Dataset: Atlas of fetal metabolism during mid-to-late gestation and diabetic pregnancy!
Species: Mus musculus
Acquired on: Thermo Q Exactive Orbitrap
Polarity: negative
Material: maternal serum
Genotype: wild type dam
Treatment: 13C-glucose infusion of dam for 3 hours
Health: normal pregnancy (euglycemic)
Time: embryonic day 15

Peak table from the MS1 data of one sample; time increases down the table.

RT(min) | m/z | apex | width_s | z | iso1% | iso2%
10.07 | 112.0499 | 4.7e4 | 358 | - | - | -
10.07 | 170.9953 | 4.5e4 | 27 | - | - | -
10.07 | 182.9280 | 4.2e4 | 23 | - | - | -
10.07 | 312.0068 | 4.0e4 | 10 | - | - | -
10.07 | 351.0113 | 3.9e4 | 20 | - | - | -
10.07 | 195.0496 | 3.0e4 | 16 | - | - | -
10.07 | 96.9424 | 2.6e4 | 33 | - | - | -
10.07 | 171.0648 | 2.4e4 | 43 | - | - | -
10.07 | 184.0597 | 2.1e4 | 36 | - | - | -
10.07 | 98.9722 | 2.1e4 | 16 | - | - | -
10.07 | 246.9602 | 1.9e4 | 36 | - | - | -
10.07 | 159.0648 | 1.7e4 | 369 | - | - | -
10.12 | 194.9450 | 3.0e5 | 16 | - | - | -
10.12 | 236.0222 | 1.2e5 | 13 | - | - | -
10.12 | 433.0226 | 1.1e5 | 13 | - | - | -
10.12 | 115.0020 | 1.0e5 | 431 | - | - | -
10.12 | 308.0562 | 1.0e5 | 16 | - | - | -
10.12 | 176.9345 | 9.4e4 | 16 | - | - | -
10.12 | 390.9792 | 6.4e4 | 13 | - | - | -
10.12 | 467.9558 | 4.6e4 | 16 | - | - | -
10.12 | 282.0063 | 4.5e4 | 20 | - | - | -
10.12 | 427.0035 | 4.1e4 | 16 | - | - | -
10.12 | 198.9527 | 4.0e4 | 16 | - | - | -
10.12 | 307.1501 | 3.7e4 | 20 | - | - | -
10.12 | 357.0277 | 3.7e4 | 13 | - | - | -
10.12 | 524.1504 | 3.0e4 | 13 | - | - | -
10.12 | 140.0701 | 1.9e4 | 39 | - | - | -
10.12 | 182.9759 | 1.9e4 | 33 | - | - | -
10.18 | 174.9454 | 2.3e5 | 16 | - | - | -
10.18 | 611.1417 | 1.8e5 | 13 | 1 | 36 | -
10.18 | 216.9270 | 1.7e5 | 16 | - | - | -
10.18 | 118.9499 | 1.6e5 | 16 | - | - | -
10.18 | 158.9424 | 1.1e5 | 16 | - | - | -
10.18 | 182.8990 | 8.7e4 | 30 | - | - | -
10.18 | 254.9121 | 8.5e4 | 13 | - | - | -
10.18 | 122.9659 | 8.5e4 | 16 | - | - | -
10.18 | 136.9605 | 6.9e4 | 16 | - | - | -
10.18 | 172.9564 | 6.0e4 | 16 | - | - | -
10.18 | 255.0906 | 4.1e4 | 16 | - | - | -
10.18 | 254.9665 | 3.9e4 | 20 | - | - | -
10.18 | 180.9506 | 3.7e4 | 16 | - | - | -
10.18 | 166.9737 | 3.3e4 | 16 | - | - | -
10.18 | 206.0453 | 3.3e4 | 13 | - | - | -
10.18 | 250.0358 | 2.6e4 | 13 | - | - | -
10.18 | 166.9557 | 2.6e4 | 13 | - | - | -
10.18 | 184.9528 | 2.6e4 | 33 | - | - | -
10.18 | 286.0120 | 2.6e4 | 13 | - | - | -
10.18 | 258.9195 | 2.5e4 | 13 | - | - | -
10.18 | 140.9766 | 2.3e4 | 13 | - | - | -
10.18 | 259.0121 | 2.3e4 | 16 | - | - | -
10.18 | 138.9399 | 2.2e4 | 13 | - | - | -
10.18 | 311.1677 | 1.7e4 | 33 | - | - | -
10.23 | 351.0554 | 3.3e5 | 13 | 1 | 21 | -
10.23 | 365.1182 | 1.2e5 | 13 | - | - | -
10.23 | 182.8966 | 1.1e5 | 119 | - | - | -
10.23 | 270.9242 | 8.5e4 | 17 | - | - | -
10.23 | 257.9906 | 7.7e4 | 20 | - | - | -
10.23 | 186.9635 | 6.6e4 | 16 | - | - | -
10.23 | 261.0008 | 3.3e4 | 20 | - | - | -
10.29 | 118.9404 | 4.6e5 | 29 | - | - | -
10.29 | 194.9346 | 3.8e5 | 20 | - | - | -
10.29 | 216.9174 | 2.2e5 | 20 | - | - | -
10.29 | 411.0304 | 1.2e5 | 13 | - | - | -
10.29 | 175.0231 | 1.2e5 | 23 | - | - | -
10.29 | 238.8902 | 1.0e5 | 10 | - | - | -
10.29 | 158.9329 | 8.3e4 | 13 | - | - | -
10.29 | 256.2351 | 5.5e4 | 389 | - | - | -
10.29 | 254.9913 | 4.4e4 | 16 | - | - | -
10.29 | 272.9133 | 4.3e4 | 26 | - | - | -
10.29 | 358.9539 | 3.8e4 | 23 | - | - | -
10.29 | 136.9510 | 3.5e4 | 23 | - | - | -
10.29 | 306.9965 | 3.4e4 | 13 | - | - | -
10.29 | 296.9204 | 3.3e4 | 23 | - | - | -
10.29 | 260.8720 | 2.4e4 | 20 | - | - | -
10.29 | 157.0488 | 2.3e4 | 382 | - | - | -
10.29 | 554.1203 | 2.1e4 | 16 | - | - | -
10.29 | 356.8868 | 1.7e4 | 20 | - | - | -
10.34 | 96.9466 | 2.4e5 | 20 | - | - | -
10.34 | 84.0075 | 2.2e5 | 566 | - | - | -
10.34 | 307.0770 | 2.1e5 | 20 | - | - | -
10.34 | 405.0436 | 1.3e5 | 16 | - | - | -
10.34 | 183.0297 | 9.7e4 | 33 | - | - | -
10.34 | 134.9143 | 4.4e4 | 23 | - | - | -
10.34 | 374.8517 | 3.5e4 | 20 | - | - | -
10.34 | 623.8989 | 1.8e4 | 16 | - | - | -
10.40 | 174.9358 | 5.9e5 | 20 | - | - | -
10.40 | 96.9477 | 4.9e5 | 16 | - | - | -
10.40 | 194.8964 | 4.4e5 | 16 | - | - | -
10.40 | 138.9690 | 3.2e5 | 13 | - | - | -
10.40 | 96.9327 | 3.1e5 | 16 | - | - | -
10.40 | 96.9550 | 3.1e5 | 16 | - | - | -
10.40 | 96.9833 | 2.4e5 | 16 | - | - | -
10.40 | 96.9615 | 2.1e5 | 16 | - | - | -
10.40 | 79.9554 | 9.3e4 | 13 | - | - | -
10.40 | 252.9135 | 7.4e4 | 20 | - | - | -
10.40 | 96.9523 | 6.3e4 | 16 | - | - | -
10.40 | 184.9322 | 3.9e4 | 122 | - | - | -
10.40 | 272.9037 | 3.2e4 | 13 | - | - | -
10.40 | 352.8695 | 3.1e4 | 16 | - | - | -
10.40 | 472.8179 | 2.9e4 | 16 | - | - | -
10.40 | 606.9648 | 2.2e4 | 13 | - | - | -
10.40 | 216.8731 | 2.1e4 | 13 | - | - | -
10.40 | 158.1253 | 2.1e4 | 376 | - | - | -
10.40 | 236.8917 | 2.0e4 | 16 | - | - | -
10.40 | 112.0388 | 1.8e4 | 379 | - | - | -
10.45 | 96.9333 | 4.7e5 | 17 | - | - | -
10.45 | 96.9487 | 4.3e5 | 13 | - | - | -
10.45 | 292.8937 | 3.9e5 | 16 | - | - | -
10.45 | 254.8930 | 3.8e5 | 16 | - | - | -
10.45 | 98.9626 | 3.7e5 | 16 | - | - | -
10.45 | 97.9578 | 3.3e5 | 16 | - | - | -
10.45 | 176.9153 | 3.2e5 | 16 | - | - | -
10.45 | 412.8414 | 3.1e5 | 16 | - | - | -
10.45 | 434.8232 | 2.8e5 | 16 | - | - | -
10.45 | 96.9620 | 2.7e5 | 13 | - | - | -
10.45 | 96.9846 | 2.7e5 | 13 | - | - | -
10.45 | 218.9037 | 2.4e5 | 23 | - | - | -
10.45 | 316.8711 | 2.2e5 | 16 | - | - | -
10.45 | 232.8819 | 2.1e5 | 23 | - | - | -
10.45 | 330.8492 | 2.0e5 | 16 | - | - | -
10.45 | 406.0133 | 1.9e5 | 20 | 1 | 11 | 16
10.45 | 503.9802 | 1.4e5 | 16 | - | - | -
10.45 | 183.9975 | 1.3e5 | 29 | - | - | -
10.45 | 198.9176 | 1.1e5 | 16 | - | - | -
10.45 | 236.8825 | 1.0e5 | 16 | - | - | -
10.45 | 182.9369 | 1.0e5 | 33 | - | - | -
10.45 | 466.9700 | 1.0e5 | 16 | 1 | 20 | -
10.45 | 96.9628 | 9.3e4 | 20 | - | - | -
10.45 | 198.9258 | 8.5e4 | 16 | - | - | -
10.45 | 96.9531 | 7.4e4 | 16 | - | - | -
10.45 | 450.7972 | 6.9e4 | 16 | - | - | -
10.45 | 374.8413 | 6.8e4 | 13 | - | - | -
10.45 | 97.9625 | 5.5e4 | 16 | - | - | -
10.45 | 218.9117 | 4.8e4 | 20 | - | - | -
10.45 | 217.9074 | 4.7e4 | 20 | - | - | -
10.45 | 436.8189 | 4.5e4 | 16 | - | - | -
10.45 | 115.0384 | 4.5e4 | 396 | - | - | -
10.45 | 414.8377 | 4.5e4 | 16 | - | - | -
10.45 | 316.8796 | 4.3e4 | 16 | - | - | -
10.45 | 623.9295 | 4.2e4 | 13 | - | - | -
10.45 | 256.8888 | 4.1e4 | 13 | - | - | -
10.45 | 294.8865 | 4.0e4 | 20 | - | - | -
10.45 | 315.8745 | 3.9e4 | 16 | - | - | -
10.45 | 368.0073 | 3.7e4 | 36 | - | - | -
10.45 | 196.8914 | 3.7e4 | 13 | - | - | -
10.45 | 175.9356 | 3.7e4 | 16 | - | - | -
10.45 | 196.8481 | 3.6e4 | 13 | - | - | -
10.45 | 334.8592 | 2.9e4 | 13 | - | - | -
10.45 | 367.0087 | 2.9e4 | 36 | - | - | -
10.45 | 280.8893 | 2.5e4 | 13 | - | - | -
10.45 | 249.1486 | 2.2e4 | 30 | - | - | -
10.45 | 505.9757 | 2.1e4 | 13 | - | - | -
10.45 | 185.1533 | 2.1e4 | 36 | - | - | -
10.45 | 334.8686 | 1.9e4 | 20 | - | - | -
10.51 | 336.8572 | 5.2e5 | 23 | - | - | -
10.51 | 369.0037 | 3.0e5 | 39 | 1 | 13 | 7
10.51 | 254.9025 | 1.4e5 | 23 | - | - | -
10.51 | 96.9642 | 7.0e4 | 20 | - | - | -
10.51 | 352.8309 | 6.7e4 | 20 | - | - | -
10.51 | 338.8528 | 6.3e4 | 16 | - | - | -
10.51 | 525.9613 | 5.3e4 | 16 | - | - | -
10.51 | 173.0313 | 4.6e4 | 16 | - | - | -
10.51 | 234.8794 | 2.7e4 | 20 | - | - | -
10.51 | 180.9412 | 2.7e4 | 23 | - | - | -
10.51 | 358.8662 | 2.2e4 | 16 | - | - | -
10.51 | 111.0184 | 2.2e4 | 40 | - | - | -
10.51 | 586.9194 | 2.1e4 | 13 | - | - | -
10.51 | 726.9142 | 1.9e4 | 16 | - | - | -
10.51 | 458.8013 | 1.7e4 | 16 | - | - | -
10.56 | 176.0177 | 5.2e5 | 16 | - | - | -
10.56 | 131.0243 | 2.8e5 | 13 | - | - | -
10.56 | 308.0466 | 1.5e5 | 29 | 1 | 10 | -
10.56 | 177.0213 | 1.4e5 | 20 | - | - | -
10.56 | 132.0277 | 1.3e5 | 16 | 1 | 18 | -
10.56 | 238.8901 | 1.0e5 | 10 | - | - | -
10.56 | 86.0311 | 7.4e4 | 19 | - | - | -
10.56 | 258.9906 | 4.4e4 | 20 | - | - | -
10.56 | 488.9518 | 3.6e4 | 23 | - | - | -
10.56 | 182.9810 | 2.8e4 | 39 | - | - | -
10.56 | 87.0345 | 2.7e4 | 19 | - | - | -
10.56 | 137.0258 | 1.7e4 | 245 | - | - | -
10.62 | 191.0483 | 2.8e5 | 13 | - | - | -
10.62 | 85.0278 | 2.7e5 | 29 | - | - | -
10.62 | 173.0669 | 4.3e4 | 13 | - | - | -
10.62 | 128.0701 | 3.1e4 | 30 | - | - | -
10.62 | 131.0333 | 2.7e4 | 379 | - | - | -
10.67 | 310.9676 | 5.1e5 | 13 | 1 | 28 | 19
10.67 | 372.9687 | 2.4e5 | 23 | 1 | 33 | -
10.67 | 182.9711 | 9.5e4 | 386 | - | - | -
10.67 | 371.9727 | 7.5e4 | 23 | - | - | -
10.67 | 313.9779 | 3.6e4 | 20 | - | - | -
10.67 | 506.0931 | 2.4e4 | 20 | - | - | -
10.67 | 229.9774 | 2.2e4 | 33 | - | - | -
10.73 | 294.9920 | 5.1e5 | 23 | 1 | 27 | 18
10.73 | 191.0065 | 2.9e5 | 16 | - | - | -
10.73 | 191.0014 | 2.5e5 | 16 | - | - | -
10.73 | 192.0306 | 2.4e5 | 16 | - | - | -
10.73 | 191.9908 | 2.4e5 | 16 | - | - | -
10.73 | 191.0372 | 2.2e5 | 16 | - | - | -
10.73 | 264.9508 | 2.0e5 | 23 | 1 | 10 | 10
10.73 | 191.9525 | 2.0e5 | 16 | - | - | -
10.73 | 192.0939 | 1.9e5 | 20 | - | - | -
10.73 | 191.0324 | 1.4e5 | 16 | - | - | -
10.73 | 182.9340 | 1.1e5 | 43 | - | - | -
10.73 | 147.0281 | 1.1e5 | 23 | - | - | -
10.73 | 423.0079 | 7.4e4 | 13 | - | - | -
10.73 | 192.0409 | 6.6e4 | 20 | - | - | -
10.73 | 192.0042 | 6.5e4 | 13 | - | - | -
10.73 | 193.9573 | 5.5e4 | 20 | - | - | -
10.73 | 194.0373 | 5.2e4 | 13 | - | - | -
10.73 | 154.9969 | 4.7e4 | 16 | - | - | -
10.73 | 426.0038 | 4.5e4 | 13 | - | - | -
10.73 | 89.0137 | 4.4e4 | 13 | - | - | -
10.73 | 389.0589 | 4.3e4 | 26 | - | - | -
10.73 | 239.0585 | 4.1e4 | 389 | - | - | -
10.73 | 224.0814 | 3.7e4 | 351 | - | - | -
10.73 | 619.9894 | 3.0e4 | 16 | - | - | -
10.73 | 182.9989 | 2.9e4 | 39 | - | - | -
10.73 | 115.0205 | 2.9e4 | 16 | - | - | -
10.73 | 500.0818 | 2.9e4 | 16 | - | - | -
10.73 | 507.1545 | 2.9e4 | 16 | - | - | -
10.73 | 213.0769 | 2.4e4 | 386 | - | - | -
10.73 | 116.9054 | 2.2e4 | 43 | - | - | -
10.73 | 163.0596 | 1.9e4 | 101 | - | - | -
10.73 | 600.9792 | 1.9e4 | 13 | - | - | -
10.73 | 141.0903 | 1.8e4 | 91 | - | - | -
10.73 | 375.9789 | 1.7e4 | 16 | - | - | -
10.73 | 137.0228 | 1.6e4 | 299 | - | - | -
10.78 | 408.0366 | 4.8e5 | 16 | - | - | -
10.78 | 409.0401 | 2.2e5 | 16 | 1 | 43 | 11
10.78 | 193.0534 | 2.1e5 | 16 | - | - | -
10.78 | 193.0948 | 2.0e5 | 16 | - | - | -
10.78 | 217.0142 | 1.7e5 | 16 | - | - | -
10.78 | 421.0007 | 1.7e5 | 16 | - | - | -
10.78 | 503.0033 | 1.7e5 | 20 | 1 | 46 | -
10.78 | 621.0414 | 1.5e5 | 13 | 1 | 58 | 41
10.78 | 619.0349 | 1.5e5 | 16 | - | - | -
10.78 | 620.0377 | 1.5e5 | 13 | - | - | -
10.78 | 293.9960 | 1.4e5 | 23 | 1 | 21 | 102
10.78 | 182.9882 | 1.1e5 | 36 | - | - | -
10.78 | 422.0038 | 1.0e5 | 16 | - | - | -
10.78 | 402.1055 | 9.1e4 | 20 | 1 | 40 | 24
10.78 | 95.0046 | 7.8e4 | 20 | - | - | -
10.78 | 192.9982 | 7.1e4 | 23 | - | - | -
10.78 | 505.0098 | 6.6e4 | 20 | - | - | -
10.78 | 425.0014 | 6.4e4 | 13 | - | - | -
10.78 | 330.9511 | 5.8e4 | 20 | - | - | -
10.78 | 616.1133 | 5.4e4 | 13 | - | - | -
10.78 | 218.0179 | 5.2e4 | 16 | - | - | -
10.78 | 506.0125 | 5.0e4 | 13 | - | - | -
10.78 | 91.0295 | 4.9e4 | 302 | - | - | -
10.78 | 312.9410 | 4.5e4 | 20 | - | - | -
10.78 | 267.9610 | 4.5e4 | 37 | - | - | -
10.78 | 250.9852 | 4.4e4 | 20 | - | - | -
10.78 | 526.9479 | 4.4e4 | 16 | - | - | -
10.78 | 216.0186 | 4.3e4 | 13 | - | - | -
10.78 | 288.9949 | 4.1e4 | 23 | - | - | -
10.78 | 424.0106 | 3.8e4 | 13 | - | - | -
10.78 | 505.0903 | 3.8e4 | 23 | - | - | -
10.78 | 374.9576 | 3.7e4 | 20 | - | - | -
10.78 | 232.9868 | 3.6e4 | 20 | - | - | -
10.78 | 298.0017 | 3.5e4 | 16 | - | - | -
10.78 | 128.0099 | 3.2e4 | 13 | - | - | -
10.78 | 84.0200 | 3.2e4 | 16 | - | - | -
10.78 | 603.0659 | 3.0e4 | 16 | - | - | -
10.78 | 220.1457 | 3.0e4 | 80 | - | - | -
10.78 | 635.0074 | 2.9e4 | 13 | - | - | -
10.78 | 478.9586 | 2.8e4 | 13 | - | - | -
10.78 | 110.9936 | 2.7e4 | 13 | - | - | -
10.78 | 148.0317 | 2.5e4 | 16 | - | - | -
10.78 | 281.2475 | 2.4e4 | 98 | - | - | -
10.78 | 130.9969 | 2.4e4 | 13 | - | - | -
10.78 | 637.0144 | 2.3e4 | 13 | - | - | -
10.78 | 156.1012 | 2.3e4 | 379 | - | - | -
10.78 | 127.0748 | 2.0e4 | 70 | - | - | -
10.78 | 142.0857 | 1.8e4 | 59 | - | - | -
10.83 | 427.0081 | 1.2e5 | 23 | - | - | -
10.83 | 215.0073 | 1.1e5 | 37 | - | - | -
10.83 | 428.0117 | 8.1e4 | 23 | - | - | -
10.83 | 524.9862 | 7.6e4 | 20 | - | - | -
10.83 | 175.0233 | 6.6e4 | 16 | - | - | -
10.83 | 525.9883 | 5.7e4 | 16 | - | - | -
10.83 | 429.0149 | 4.7e4 | 23 | - | - | -
10.83 | 216.0103 | 4.3e4 | 33 | - | - | -
10.83 | 526.9915 | 4.0e4 | 16 | - | - | -
10.83 | 184.9510 | 3.2e4 | 59 | - | - | -
10.83 | 622.9595 | 3.0e4 | 16 | - | - | -
10.83 | 338.9868 | 2.6e4 | 30 | - | - | -
10.83 | 430.0178 | 2.6e4 | 20 | - | - | -
10.83 | 228.2035 | 2.1e4 | 196 | - | - | -
10.83 | 122.0231 | 1.8e4 | 376 | - | - | -
10.89 | 213.0002 | 5.6e5 | 37 | - | - | -
10.89 | 310.9771 | 2.2e5 | 27 | 1 | 32 | 21
10.89 | 214.0035 | 1.7e5 | 40 | - | - | -
10.89 | 189.1232 | 1.3e5 | 20 | - | - | -
10.89 | 228.9740 | 6.9e4 | 33 | - | - | -
10.89 | 94.9914 | 5.4e4 | 56 | - | - | -
10.89 | 408.9542 | 5.1e4 | 30 | 1 | 23 | -
10.89 | 169.0105 | 4.5e4 | 26 | - | - | -
10.89 | 182.9275 | 3.0e4 | 10 | - | - | -
10.89 | 448.9903 | 2.4e4 | 23 | - | - | -
10.89 | 261.1484 | 1.7e4 | 312 | - | - | -
10.94 | 234.9823 | 1.7e5 | 31 | - | - | -
10.94 | 332.9588 | 1.0e5 | 27 | 1 | 27 | -
10.94 | 235.9858 | 4.7e4 | 40 | - | - | -
10.94 | 424.0879 | 3.7e4 | 37 | - | - | -
10.94 | 236.9890 | 2.8e4 | 44 | - | - | -
10.94 | 250.9561 | 2.8e4 | 27 | - | - | -
10.94 | 103.0020 | 2.7e4 | 386 | - | - | -
10.94 | 348.9326 | 2.5e4 | 20 | - | - | -
10.94 | 367.0714 | 2.3e4 | 13 | - | - | -
10.94 | 249.1484 | 2.2e4 | 333 | - | - | -
10.94 | 425.0913 | 2.1e4 | 27 | - | - | -
10.94 | 370.9433 | 1.9e4 | 17 | - | - | -
10.94 | 313.9871 | 1.7e4 | 17 | - | - | -
10.94 | 200.0017 | 1.7e4 | 330 | - | - | -
11.00 | 131.0809 | 4.6e5 | 17 | 1 | 8 | -
11.00 | 251.0402 | 1.5e5 | 17 | - | - | -
11.00 | 171.0734 | 7.9e4 | 17 | - | - | -
11.00 | 313.0638 | 5.7e4 | 41 | - | - | -
11.00 | 273.0222 | 4.6e4 | 17 | - | - | -
11.00 | 246.9904 | 3.6e4 | 20 | - | - | -
11.00 | 274.9751 | 3.2e4 | 31 | - | - | -
11.00 | 254.9119 | 2.6e4 | 82 | - | - | -
11.00 | 118.9404 | 2.2e4 | 63 | - | - | -
11.00 | 345.0897 | 1.9e4 | 13 | - | - | -
11.00 | 335.0455 | 1.9e4 | 83 | - | - | -
11.06 | 370.9983 | 2.3e4 | 14 | - | - | -
11.06 | 277.0379 | 2.1e4 | 14 | - | - | -
11.06 | 313.0145 | 2.1e4 | 17 | - | - | -
11.06 | 161.0917 | 2.1e4 | 17 | - | - | -
11.11 | 354.9407 | 2.1e4 | 31 | - | - | -
11.11 | 94.9688 | 2.0e4 | 91 | - | - | -
11.17 | 183.0270 | 1.1e5 | 24 | - | - | -
11.17 | 117.0177 | 5.4e4 | 392 | - | - | -
11.17 | 191.0444 | 5.2e4 | 24 | - | - | -
11.23 | 187.1187 | 5.2e4 | 24 | - | - | -
11.23 | 182.9299 | 4.2e4 | 42 | - | - | -
11.35 | 386.0318 | 5.2e4 | 18 | - | - | -
11.40 | 159.1123 | 2.2e5 | 21 | 1 | 7 | -
11.40 | 279.0715 | 1.3e5 | 18 | - | - | -
11.40 | 199.1048 | 7.7e4 | 21 | - | - | -
11.40 | 243.0950 | 5.2e4 | 18 | - | - | -
11.40 | 301.0534 | 4.7e4 | 21 | - | - | -
11.40 | 265.0771 | 4.5e4 | 21 | - | - | -
11.40 | 305.0693 | 3.1e4 | 21 | - | - | -
11.40 | 276.8938 | 1.8e4 | 79 | - | - | -
11.40 | 341.0453 | 1.8e4 | 18 | - | - | -
11.40 | 399.0300 | 1.7e4 | 14 | - | - | -
11.46 | 94.9914 | 7.5e4 | 35 | - | - | -
11.46 | 240.8695 | 5.0e4 | 21 | - | - | -
11.46 | 162.8917 | 3.3e4 | 28 | - | - | -
11.46 | 234.8707 | 3.0e4 | 25 | - | - | -
11.46 | 159.8924 | 2.3e4 | 28 | - | - | -
11.46 | 239.8703 | 2.3e4 | 21 | - | - | -
11.46 | 160.8909 | 2.2e4 | 28 | - | - | -
11.46 | 156.8933 | 2.0e4 | 25 | - | - | -
11.52 | 174.9454 | 1.2e5 | 92 | - | - | -
11.52 | 238.8688 | 3.5e4 | 21 | - | - | -
11.52 | 237.8698 | 3.0e4 | 25 | - | - | -
11.52 | 204.0318 | 2.4e4 | 21 | - | - | -
11.52 | 242.8715 | 2.1e4 | 21 | - | - | -
11.52 | 236.8688 | 1.9e4 | 18 | - | - | -
11.58 | 248.0222 | 8.1e4 | 21 | 1 | 19 | -
11.58 | 134.9714 | 3.4e4 | 49 | - | - | -
11.58 | 180.9507 | 3.3e4 | 63 | - | - | -
11.58 | 194.9388 | 3.1e4 | 53 | - | - | -
11.58 | 214.9382 | 2.5e4 | 46 | - | - | -
11.58 | 294.9029 | 2.0e4 | 56 | - | - | -
11.58 | 220.8983 | 1.7e4 | 49 | - | - | -
11.64 | 158.9424 | 1.2e5 | 60 | - | - | -
11.64 | 118.9499 | 1.1e5 | 63 | - | - | -
11.64 | 206.0453 | 8.9e4 | 66 | - | - | -
11.64 | 228.9305 | 7.2e4 | 35 | - | - | -
11.64 | 136.9605 | 6.7e4 | 60 | - | - | -
11.64 | 182.8988 | 5.9e4 | 28 | - | - | -
11.64 | 196.9274 | 5.4e4 | 53 | - | - | -
11.64 | 138.9398 | 4.9e4 | 63 | - | - | -
11.64 | 236.9201 | 3.0e4 | 49 | - | - | -
11.64 | 254.9179 | 2.7e4 | 39 | - | - | -
11.64 | 272.0177 | 2.4e4 | 42 | - | - | -
11.64 | 238.9091 | 2.4e4 | 49 | - | - | -
11.64 | 312.0098 | 2.2e4 | 39 | - | - | -
11.64 | 94.9688 | 2.1e4 | 109 | - | - | -
11.64 | 307.9938 | 1.9e4 | 46 | - | - | -
11.64 | 184.8948 | 1.9e4 | 18 | - | - | -
11.64 | 134.9238 | 1.7e4 | 59 | - | - | -
11.70 | 122.9659 | 2.3e5 | 63 | - | - | -
11.70 | 188.9378 | 1.5e5 | 49 | - | - | -
11.70 | 184.9662 | 9.8e4 | 66 | - | - | -
11.70 | 224.9144 | 8.7e4 | 46 | - | - | -
11.70 | 140.9765 | 8.5e4 | 59 | - | - | -
11.70 | 250.0354 | 7.6e4 | 69 | - | - | -
11.70 | 204.9118 | 7.1e4 | 49 | - | - | -
11.70 | 166.9558 | 6.3e4 | 63 | - | - | -
11.70 | 250.9465 | 6.0e4 | 46 | - | - | -
11.70 | 206.9484 | 5.5e4 | 53 | - | - | -
11.70 | 172.9686 | 4.9e4 | 53 | - | - | -
11.70 | 328.9235 | 4.9e4 | 49 | 1 | 17 | -
11.70 | 286.0119 | 3.9e4 | 60 | - | - | -
